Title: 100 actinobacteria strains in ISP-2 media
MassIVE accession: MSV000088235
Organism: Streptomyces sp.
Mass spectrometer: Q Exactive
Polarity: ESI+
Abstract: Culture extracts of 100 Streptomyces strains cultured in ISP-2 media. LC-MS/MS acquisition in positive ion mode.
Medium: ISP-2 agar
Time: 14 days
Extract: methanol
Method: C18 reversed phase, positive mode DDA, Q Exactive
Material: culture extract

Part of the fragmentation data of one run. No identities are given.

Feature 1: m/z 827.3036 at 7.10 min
strong (>30%): 399.0513 445.0567
medium (5-30%): 400.0543 427.0462 446.0596 767.2816 827.3029
weak (<5%): 323.2326 383.2544 401.0668

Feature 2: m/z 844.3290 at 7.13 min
strong (>30%): 399.0511 445.0567 827.3037
medium (5-30%): 427.0462 446.0592 767.2820 828.3057
weak (<5%): 383.2536 400.0544 768.2849

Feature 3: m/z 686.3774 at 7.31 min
strong (>30%): 129.1022 155.0815 295.2380
medium (5-30%): 100.0757 167.1432 277.2275 296.2416 313.2488 392.1454
weak (<5%): 123.0418

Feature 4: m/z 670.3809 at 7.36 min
strong (>30%): 112.0757 129.1022 155.0815 295.2380
medium (5-30%): 123.0417 123.0805 167.1429 277.2273 296.2416 376.1504

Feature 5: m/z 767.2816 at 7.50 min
strong (>30%): 399.0511 445.0565
medium (5-30%): 323.2328 401.0668 427.0458 446.0596 767.2815
weak (<5%): 145.0971 171.0764 400.0543

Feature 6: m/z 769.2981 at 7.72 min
strong (>30%): 399.0511 445.0566
medium (5-30%): 325.2484 427.0460 446.0594 769.2979
weak (<5%): 145.0971 171.0763 400.0543 401.0667

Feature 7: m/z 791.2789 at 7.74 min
strong (>30%): 791.2802
medium (5-30%): 347.2305 467.0388
weak (<5%): 331.2356 378.0275 405.0380 422.0406 423.0485 439.0435 468.0418

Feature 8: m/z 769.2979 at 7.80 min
strong (>30%): 399.0512 445.0567
medium (5-30%): 325.2485 427.0461 446.0594 769.2979
weak (<5%): 145.0971 171.0764 400.0542 401.0668

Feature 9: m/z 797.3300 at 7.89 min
strong (>30%): 413.0670 459.0725
medium (5-30%): 414.0697 415.0825 441.0619 460.0754 797.3300
weak (<5%): 123.0417 442.0655 473.0875

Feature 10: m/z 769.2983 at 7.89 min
strong (>30%): 399.0513 445.0568
medium (5-30%): 325.2488 400.0543 427.0461 446.0599 769.2986
weak (<5%): 123.0417 171.0765 401.0661

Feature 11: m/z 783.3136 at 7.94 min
strong (>30%): 399.0514 445.0569
medium (5-30%): 339.2642 401.0670 427.0462 446.0598 783.3135
weak (<5%): 145.0971 171.0764 400.0546

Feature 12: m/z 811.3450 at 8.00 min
strong (>30%): 427.0826 473.0882
medium (5-30%): 428.0856 429.0987 455.0774 474.0911 811.3452
weak (<5%): 445.0927 551.5034 666.2697
